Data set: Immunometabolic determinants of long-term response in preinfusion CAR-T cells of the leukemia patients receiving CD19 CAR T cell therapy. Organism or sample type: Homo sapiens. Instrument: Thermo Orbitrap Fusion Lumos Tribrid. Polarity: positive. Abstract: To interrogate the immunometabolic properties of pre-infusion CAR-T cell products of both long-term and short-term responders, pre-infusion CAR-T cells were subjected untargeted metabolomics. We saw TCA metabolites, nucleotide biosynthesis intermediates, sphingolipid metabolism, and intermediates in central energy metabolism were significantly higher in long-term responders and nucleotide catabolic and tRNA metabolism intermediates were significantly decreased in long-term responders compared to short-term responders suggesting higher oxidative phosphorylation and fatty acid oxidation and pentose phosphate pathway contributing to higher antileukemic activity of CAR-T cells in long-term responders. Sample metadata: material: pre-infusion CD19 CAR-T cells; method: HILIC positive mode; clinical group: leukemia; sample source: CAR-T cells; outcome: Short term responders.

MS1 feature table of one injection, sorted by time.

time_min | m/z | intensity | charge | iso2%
1.66 | 75.0552 | 1.3e5 | - | -
1.66 | 139.1117 | 1.3e5 | - | -
1.66 | 155.1067 | 1.2e5 | - | -
1.66 | 140.1069 | 1.1e5 | - | -
1.66 | 184.0733 | 1.0e5 | - | -
1.66 | 177.1275 | 1.0e5 | - | -
1.66 | 240.1958 | 9.6e4 | - | -
1.66 | 154.9774 | 9.5e4 | - | -
1.66 | 230.1395 | 9.3e4 | - | -
1.66 | 234.1124 | 8.4e4 | - | -
1.66 | 159.1165 | 8.4e4 | - | -
1.67 | 80.0494 | 7.7e5 | - | -
1.67 | 196.1332 | 2.8e5 | - | -
1.67 | 122.1002 | 1.3e5 | - | -
1.67 | 412.3423 | 1.1e5 | - | -
1.67 | 207.1379 | 1.0e5 | - | -
1.67 | 272.1494 | 1.0e5 | - | -
1.67 | 386.1241 | 9.1e4 | - | -
1.67 | 253.1798 | 8.9e4 | - | -
1.67 | 278.1751 | 8.9e4 | - | -
1.67 | 612.1825 | 8.6e4 | - | -
1.67 | 127.0751 | 8.4e4 | - | -
1.67 | 766.5369 | 8.4e4 | - | -
1.68 | 119.0604 | 2.1e5 | - | -
1.68 | 325.2011 | 9.4e4 | - | -
1.68 | 294.2065 | 9.1e4 | - | -
1.69 | 244.1546 | 1.3e5 | - | -
1.70 | 124.0523 | 7.8e5 | - | -
1.70 | 210.0091 | 2.6e5 | - | -
1.70 | 396.3472 | 1.8e5 | - | -
1.70 | 140.1263 | 9.9e4 | - | -
1.70 | 184.1332 | 9.2e4 | - | -
1.71 | 75.0997 | 9.6e5 | - | -
1.71 | 253.0205 | 8.1e5 | - | -
1.71 | 97.0647 | 3.7e5 | - | -
1.71 | 124.0393 | 1.2e5 | - | -
1.71 | 316.1755 | 1.2e5 | - | -
1.71 | 133.1011 | 1.1e5 | - | -
1.71 | 746.5674 | 1.0e5 | - | -
1.71 | 127.0501 | 9.2e4 | - | -
1.71 | 155.0703 | 8.3e4 | - | -
1.72 | 178.2828 | 1.1e5 | - | -
1.72 | 675.5433 | 9.8e4 | - | -
1.72 | 137.0816 | 2.1e5 | - | -
1.72 | 74.0995 | 1.9e5 | - | -
1.72 | 242.2116 | 1.1e5 | - | -
1.72 | 114.0549 | 1.0e5 | - | -
1.73 | 256.1756 | 1.1e5 | - | -
1.74 | 71.0603 | 1.1e5 | - | -
1.74 | 242.1752 | 1.1e5 | - | -
1.74 | 253.1186 | 1.0e5 | - | -
1.74 | 102.0549 | 8.5e4 | - | -
1.75 | 250.0253 | 4.1e5 | - | -
1.75 | 179.0928 | 2.2e5 | - | -
1.75 | 168.9825 | 1.9e5 | - | -
1.75 | 208.1696 | 1.6e5 | - | -
1.75 | 209.1536 | 1.2e5 | - | -
1.75 | 121.0639 | 1.0e5 | - | -
1.75 | 432.2802 | 9.2e4 | - | -
1.76 | 397.9630 | 2.0e5 | - | -
1.76 | 220.1696 | 1.1e5 | - | -
1.76 | 197.1172 | 1.0e5 | - | -
1.76 | 79.0416 | 8.3e4 | - | -
1.79 | 113.1072 | 8.6e5 | - | -
1.79 | 320.2069 | 9.9e4 | - | -
1.79 | 251.1643 | 9.2e4 | - | -
1.79 | 165.1022 | 9.0e4 | - | -
1.80 | 112.0869 | 5.4e5 | - | -
1.80 | 151.0976 | 4.8e5 | - | -
1.80 | 136.0869 | 4.3e5 | - | -
1.80 | 126.1025 | 4.2e5 | - | -
1.80 | 190.1088 | 3.4e5 | - | -
1.80 | 153.1135 | 2.9e5 | - | -
1.80 | 165.1134 | 2.9e5 | - | -
1.80 | 178.1088 | 2.6e5 | - | -
1.80 | 192.1245 | 2.4e5 | - | -
1.80 | 204.1242 | 2.3e5 | - | -
1.80 | 177.1134 | 2.2e5 | - | -
1.80 | 229.1197 | 1.8e5 | - | -
1.80 | 150.1026 | 1.7e5 | - | -
1.80 | 231.1355 | 1.6e5 | - | -
1.80 | 206.1393 | 1.4e5 | - | -
1.80 | 203.1037 | 1.2e5 | - | -
1.80 | 179.1293 | 1.2e5 | - | -
1.80 | 228.1236 | 1.1e5 | - | -
1.80 | 135.0665 | 1.1e5 | - | -
1.80 | 139.0977 | 8.8e4 | - | -
1.80 | 220.1194 | 8.5e4 | - | -
1.81 | 86.0793 | 2.7e5 | - | -
1.81 | 137.0821 | 2.6e5 | - | -
1.81 | 76.0393 | 2.3e5 | - | -
1.81 | 175.0978 | 1.7e5 | - | -
1.81 | 217.1196 | 1.6e5 | - | -
1.81 | 103.0502 | 9.6e4 | - | -
1.81 | 308.1161 | 9.0e4 | - | -
1.81 | 227.1836 | 8.4e4 | - | -
1.82 | 115.0865 | 9.2e5 | - | -
1.82 | 300.2019 | 2.6e5 | - | -
1.82 | 230.0041 | 1.9e5 | - | -
1.82 | 217.1047 | 1.7e5 | - | -
1.82 | 180.1384 | 1.5e5 | - | -
1.82 | 316.3211 | 1.4e5 | - | -
1.82 | 158.0812 | 1.4e5 | - | -
1.82 | 186.1490 | 1.2e5 | - | -
1.82 | 346.2224 | 1.1e5 | - | -
1.82 | 394.3530 | 9.7e4 | - | -
1.82 | 227.0093 | 9.5e4 | - | -
1.82 | 126.1365 | 9.1e4 | - | -
1.82 | 198.1124 | 8.5e4 | - | -
1.82 | 135.1168 | 8.4e4 | - | -
1.83 | 125.0902 | 6.6e5 | - | -
1.83 | 99.0746 | 1.7e5 | - | -
1.83 | 84.0556 | 1.4e5 | - | -
1.83 | 241.1190 | 1.2e5 | - | -
1.83 | 438.3788 | 9.0e4 | - | -
1.84 | 93.0698 | 9.2e4 | - | -
1.84 | 198.1489 | 4.5e5 | - | -
1.84 | 182.0925 | 1.3e5 | - | -
1.84 | 256.1304 | 1.1e5 | - | -
1.84 | 122.1003 | 1.1e5 | - | -
1.84 | 215.1038 | 8.8e4 | - | -
1.86 | 140.0818 | 7.6e5 | - | -
1.86 | 152.0819 | 1.8e5 | - | -
1.86 | 181.1085 | 1.2e5 | - | -
1.86 | 223.1189 | 1.1e5 | - | -
1.87 | 101.0345 | 2.8e5 | - | -
1.87 | 86.0838 | 2.3e5 | - | -
1.87 | 150.0914 | 2.0e5 | - | -
1.88 | 114.0913 | 9.1e5 | - | -
1.88 | 115.0865 | 8.8e5 | 1 | -
1.88 | 212.9914 | 1.1e5 | - | -
1.88 | 352.1421 | 9.9e4 | - | -
1.89 | 144.9822 | 8.6e5 | - | -
1.89 | 113.1073 | 8.2e5 | - | -
1.89 | 139.9878 | 7.5e5 | - | -
1.89 | 111.0804 | 2.4e5 | - | -
1.89 | 254.0242 | 1.3e5 | - | -
1.89 | 214.9877 | 1.1e5 | - | -
1.89 | 195.1016 | 1.1e5 | - | -
1.89 | 156.0768 | 9.7e4 | - | -
1.89 | 148.1121 | 8.5e4 | - | -
1.90 | 178.2860 | 1.2e5 | - | -
1.90 | 311.1854 | 1.0e5 | - | -
1.90 | 236.1647 | 9.7e4 | - | -
1.91 | 344.2278 | 2.1e5 | - | -
1.91 | 121.0760 | 1.2e5 | - | -
1.91 | 206.1034 | 1.0e5 | - | -
1.91 | 151.1230 | 8.8e4 | - | -
1.92 | 250.9879 | 2.0e5 | - | -
1.92 | 194.0053 | 1.0e5 | - | -
1.92 | 165.1386 | 9.0e4 | - | -
1.93 | 168.0655 | 8.4e4 | - | -
1.95 | 114.0913 | 9.2e5 | - | -
1.96 | 174.1489 | 8.7e5 | - | -
1.96 | 163.0978 | 7.4e5 | - | -
1.96 | 122.0713 | 6.7e5 | - | -
1.96 | 149.0822 | 4.7e5 | - | -
1.96 | 161.0821 | 3.4e5 | - | -
1.96 | 156.1383 | 2.7e5 | - | -
1.96 | 96.0681 | 1.8e5 | - | -
1.96 | 179.1067 | 1.6e5 | - | -
1.96 | 388.2542 | 1.5e5 | - | -
1.96 | 172.1332 | 1.1e5 | - | -
1.96 | 120.0556 | 1.0e5 | - | -
1.96 | 675.5434 | 9.1e4 | - | -
1.96 | 400.3422 | 8.9e4 | - | -
1.96 | 364.2330 | 8.7e4 | - | -
1.96 | 159.1165 | 8.5e4 | - | -
1.97 | 194.9973 | 5.1e5 | - | -
1.97 | 167.9863 | 3.3e5 | - | -
1.97 | 179.1180 | 2.1e5 | - | -
1.97 | 196.1261 | 1.2e5 | - | -
1.97 | 126.9719 | 1.0e5 | - | -
1.97 | 142.0863 | 9.4e4 | - | -
1.97 | 137.0592 | 9.0e4 | - | -
1.97 | 330.2640 | 8.4e4 | - | -
1.98 | 338.3419 | 3.5e5 | - | -
1.98 | 415.2017 | 2.3e5 | - | -
1.98 | 125.0820 | 1.1e5 | - | -
1.98 | 213.1127 | 1.0e5 | - | -
1.98 | 361.9613 | 9.1e4 | - | -
1.98 | 225.1486 | 8.9e4 | - | -
1.98 | 240.1960 | 8.4e4 | - | -
1.99 | 123.0804 | 8.0e5 | - | -
1.99 | 209.0130 | 5.3e5 | - | -
1.99 | 156.9906 | 8.9e4 | - | -
1.99 | 348.2018 | 8.8e4 | - | -
1.99 | 147.0554 | 8.3e4 | - | -
2.00 | 95.0855 | 2.9e5 | - | -
2.00 | 151.9752 | 1.4e5 | - | -
2.00 | 223.9265 | 1.2e5 | - | -
2.00 | 700.5713 | 1.2e5 | - | -
2.00 | 79.0416 | 9.6e4 | - | -
2.00 | 156.1019 | 8.9e4 | - | -
2.00 | 365.1450 | 8.8e4 | - | -
2.00 | 208.0968 | 8.7e4 | - | -
2.00 | 175.1523 | 8.5e4 | - | -
2.00 | 734.5685 | 8.4e4 | - | -
2.00 | 154.9773 | 8.3e4 | - | -
2.01 | 109.0647 | 1.6e5 | - | -
2.01 | 176.0931 | 1.6e5 | - | -
2.01 | 142.0975 | 1.5e5 | - | -
2.01 | 280.2636 | 1.0e5 | - | -
2.01 | 90.0549 | 8.7e4 | - | -
2.02 | 178.9863 | 2.7e5 | - | -
2.02 | 178.2835 | 1.8e5 | - | -
2.02 | 190.1439 | 9.9e4 | - | -
2.02 | 236.1648 | 9.2e4 | - | -
2.02 | 272.1857 | 9.1e4 | - | -
2.02 | 194.1647 | 8.9e4 | - | -
2.03 | 208.0208 | 1.1e5 | - | -
2.04 | 115.0865 | 9.5e5 | - | -
2.04 | 116.1069 | 3.2e5 | - | -
2.04 | 254.0179 | 2.4e5 | - | -
2.04 | 169.0019 | 1.5e5 | - | -
2.04 | 432.2801 | 1.3e5 | - | -
2.04 | 300.2899 | 1.3e5 | - | -
2.04 | 325.2011 | 9.1e4 | - | -
2.05 | 146.9804 | 3.8e5 | - | -
2.05 | 95.0491 | 8.4e4 | - | -
2.06 | 75.0997 | 8.3e5 | - | -
2.06 | 153.1022 | 1.1e5 | - | -
2.06 | 326.3783 | 1.1e5 | - | -
2.06 | 239.1279 | 8.6e4 | - | -
2.07 | 140.0818 | 8.6e5 | - | -
2.07 | 163.0977 | 7.2e5 | - | -
2.07 | 122.0713 | 6.8e5 | - | -
2.07 | 136.0869 | 3.6e5 | - | -
2.07 | 204.1241 | 1.8e5 | - | -
2.07 | 100.0393 | 1.0e5 | - | -
2.07 | 327.0083 | 9.3e4 | - | -
2.07 | 341.1822 | 8.4e4 | - | -
2.08 | 103.0502 | 1.1e5 | - | -
2.08 | 214.9834 | 1.0e5 | - | -
2.08 | 269.1384 | 9.1e4 | - | -
2.09 | 211.9932 | 3.2e5 | - | -
2.09 | 141.0910 | 1.3e5 | - | -
2.09 | 192.1383 | 9.2e4 | - | -
2.09 | 482.4050 | 8.3e4 | - | -
2.10 | 97.0647 | 3.6e5 | - | -
2.10 | 254.1751 | 8.8e4 | - | -
2.10 | 261.1599 | 8.6e4 | - | -
2.11 | 196.1445 | 2.7e5 | - | -
2.11 | 208.1544 | 1.0e5 | - | -
2.11 | 175.1077 | 1.0e5 | - | -
2.11 | 438.9896 | 9.3e4 | - | -
2.12 | 113.1072 | 8.1e5 | 1 | -
2.12 | 122.1001 | 1.3e5 | - | -
2.12 | 227.0093 | 1.1e5 | - | -
2.12 | 241.1435 | 9.3e4 | - | -
2.13 | 151.1118 | 1.1e5 | - | -
2.13 | 378.2125 | 8.6e4 | - | -
2.13 | 115.0865 | 9.3e5 | - | -
2.13 | 140.0818 | 6.5e5 | - | -
2.13 | 96.0681 | 1.6e5 | - | -
2.13 | 121.0639 | 1.4e5 | - | -
2.13 | 211.0106 | 1.1e5 | - | -
2.13 | 98.9841 | 1.0e5 | - | -
2.13 | 402.9877 | 1.0e5 | - | -
2.13 | 253.1798 | 9.1e4 | - | -
2.13 | 167.0815 | 8.8e4 | - | -
2.14 | 123.0804 | 9.0e5 | - | -
2.14 | 114.0913 | 8.6e5 | 1 | -
2.14 | 165.9909 | 7.5e5 | - | -
2.14 | 184.0016 | 1.9e5 | - | -
2.14 | 250.1439 | 1.6e5 | - | -
2.14 | 360.3625 | 1.6e5 | - | -
2.14 | 577.5186 | 1.6e5 | - | -
2.14 | 184.1697 | 1.4e5 | - | -
2.14 | 137.0709 | 1.4e5 | - | -
2.14 | 149.0960 | 1.2e5 | - | -
2.14 | 266.1055 | 1.2e5 | - | -
2.14 | 438.3790 | 1.0e5 | - | -
2.14 | 225.1123 | 9.1e4 | - | -
2.14 | 251.1279 | 8.6e4 | - | -
2.14 | 320.2068 | 8.5e4 | - | -
2.14 | 248.0955 | 8.4e4 | - | -
2.15 | 196.9949 | 1.1e5 | - | -
2.15 | 238.1439 | 1.0e5 | - | -
2.16 | 141.9833 | 2.9e5 | - | -
2.16 | 223.1330 | 9.8e4 | - | -
2.16 | 156.1019 | 8.7e4 | - | -
2.17 | 364.2329 | 9.3e4 | - | -
2.17 | 161.0960 | 8.6e4 | - | -
2.19 | 230.1752 | 1.9e5 | - | -
2.19 | 180.9817 | 1.2e5 | - | -
2.19 | 135.0803 | 9.4e4 | - | -
2.20 | 115.0865 | 9.9e5 | - | -
2.20 | 114.0912 | 9.4e5 | - | -
2.20 | 212.1645 | 3.1e5 | - | -
2.20 | 332.3313 | 2.3e5 | - | -
2.20 | 151.1230 | 1.1e5 | - | -
2.20 | 79.0416 | 9.9e4 | - | -
2.21 | 204.1382 | 1.1e5 | - | -
2.21 | 334.1861 | 1.0e5 | - | -
2.21 | 193.0064 | 8.9e4 | - | -
2.21 | 252.1595 | 8.7e4 | - | -
2.22 | 217.1196 | 1.4e5 | - | -
2.22 | 204.1242 | 1.3e5 | - | -
2.23 | 304.3001 | 1.9e5 | - | -
2.23 | 664.4570 | 1.3e5 | - | -
2.23 | 186.1125 | 1.3e5 | - | -
2.23 | 113.0596 | 1.2e5 | - | -
2.23 | 396.9790 | 1.1e5 | - | -
2.23 | 522.3551 | 1.1e5 | - | -
2.23 | 294.2066 | 9.9e4 | - | -
2.23 | 134.0964 | 9.8e4 | - | -
2.23 | 272.0950 | 9.5e4 | - | -
2.23 | 352.1421 | 8.5e4 | - | -
2.23 | 365.1450 | 8.4e4 | - | -
2.23 | 348.2017 | 8.4e4 | - | -
2.24 | 138.0913 | 8.5e5 | - | -
2.24 | 165.1022 | 9.2e4 | - | -
2.25 | 169.9659 | 1.2e5 | - | -
2.25 | 340.2595 | 1.0e5 | - | -
2.25 | 199.9991 | 9.6e4 | - | -
2.25 | 272.1494 | 9.0e4 | - | -
2.25 | 386.1242 | 8.5e4 | - | -
2.26 | 137.0790 | 2.1e5 | - | -
2.26 | 191.1543 | 1.1e5 | - | -
2.26 | 185.0922 | 8.6e4 | - | -
2.26 | 423.2711 | 8.4e4 | - | -
2.27 | 316.1756 | 9.1e4 | - | -
2.28 | 113.1072 | 8.6e5 | - | -
2.28 | 113.0457 | 2.0e5 | - | -
2.28 | 275.0946 | 1.4e5 | - | -
2.28 | 344.2121 | 9.0e4 | - | -
2.29 | 114.0913 | 8.9e5 | - | -
2.29 | 110.0712 | 8.2e5 | - | -
2.29 | 112.0869 | 4.9e5 | - | -
2.29 | 101.0790 | 1.7e5 | - | -
2.29 | 84.0556 | 1.5e5 | - | -
2.29 | 415.1533 | 1.2e5 | - | -
2.29 | 126.1025 | 3.7e5 | - | -
2.29 | 158.0924 | 1.2e5 | - | -
2.29 | 241.1189 | 1.1e5 | - | -
2.30 | 163.0978 | 8.1e5 | - | -
2.30 | 151.0976 | 4.2e5 | - | -
2.30 | 136.0869 | 3.9e5 | - | -
2.30 | 137.0821 | 2.8e5 | - | -
2.30 | 165.1134 | 2.6e5 | - | -
2.30 | 138.1025 | 2.6e5 | - | -
2.30 | 190.1088 | 2.3e5 | - | -
2.30 | 179.0928 | 2.2e5 | - | -
2.30 | 128.1182 | 2.1e5 | - | -
2.30 | 96.0555 | 2.0e5 | - | -
2.30 | 86.0838 | 1.8e5 | - | -
2.30 | 177.1135 | 1.7e5 | - | -
2.30 | 204.1243 | 1.6e5 | - | -
2.30 | 231.1354 | 1.3e5 | - | -
2.30 | 134.0712 | 1.2e5 | - | -
2.30 | 182.0926 | 1.1e5 | - | -
2.30 | 142.0975 | 1.1e5 | - | -
2.30 | 139.0946 | 1.1e5 | - | -
2.30 | 141.1022 | 1.0e5 | - | -
2.30 | 108.0556 | 9.6e4 | - | -
2.31 | 123.0803 | 7.7e5 | - | -
2.31 | 126.1106 | 2.3e5 | - | -
2.31 | 415.2018 | 2.2e5 | - | -
2.31 | 168.1019 | 1.3e5 | - | -
2.31 | 159.1572 | 1.1e5 | - | -
2.31 | 339.3451 | 1.1e5 | - | -
2.31 | 199.1805 | 1.0e5 | - | -
2.31 | 208.1332 | 1.0e5 | - | -
2.32 | 149.0822 | 3.3e5 | - | -
2.32 | 153.1135 | 2.0e5 | - | -
2.32 | 178.1088 | 2.0e5 | - | -
2.32 | 176.0931 | 1.7e5 | - | -
2.32 | 175.0978 | 1.6e5 | - | -
2.32 | 150.1026 | 1.4e5 | - | -
2.32 | 167.0927 | 1.4e5 | - | -
2.32 | 216.1237 | 1.2e5 | - | -
2.32 | 82.0651 | 1.2e5 | - | -
2.32 | 188.0929 | 1.1e5 | - | -
2.32 | 152.0819 | 1.0e5 | - | -
2.33 | 122.0713 | 6.1e5 | - | -
2.33 | 226.1076 | 1.8e5 | - | -
2.33 | 122.1010 | 1.2e5 | - | -
2.33 | 209.1172 | 1.0e5 | - | -
2.33 | 167.0815 | 9.1e4 | - | -
2.34 | 85.0396 | 2.5e5 | - | -
2.34 | 198.1125 | 1.0e5 | - | -
2.34 | 211.0106 | 8.5e4 | - | -
2.35 | 256.2636 | 1.4e5 | - | -
2.37 | 163.0978 | 5.4e5 | - | -
2.37 | 120.0556 | 1.1e5 | - | -
2.37 | 135.0665 | 9.8e4 | - | -
2.37 | 125.0821 | 9.4e4 | - | -
2.38 | 114.0912 | 9.3e5 | - | -
2.38 | 113.1072 | 8.4e5 | - | -
2.39 | 157.9745 | 2.3e5 | - | -
2.40 | 151.0975 | 4.3e5 | - | -
2.40 | 86.0838 | 1.3e5 | - | -
2.40 | 231.1354 | 1.2e5 | - | -
2.40 | 220.1332 | 1.1e5 | - | -
2.40 | 144.1384 | 8.4e4 | - | -
2.42 | 114.0912 | 8.1e5 | - | -
2.42 | 200.1281 | 1.4e5 | - | -
2.42 | 161.0921 | 1.0e5 | - | -
2.42 | 135.1167 | 8.7e4 | - | -
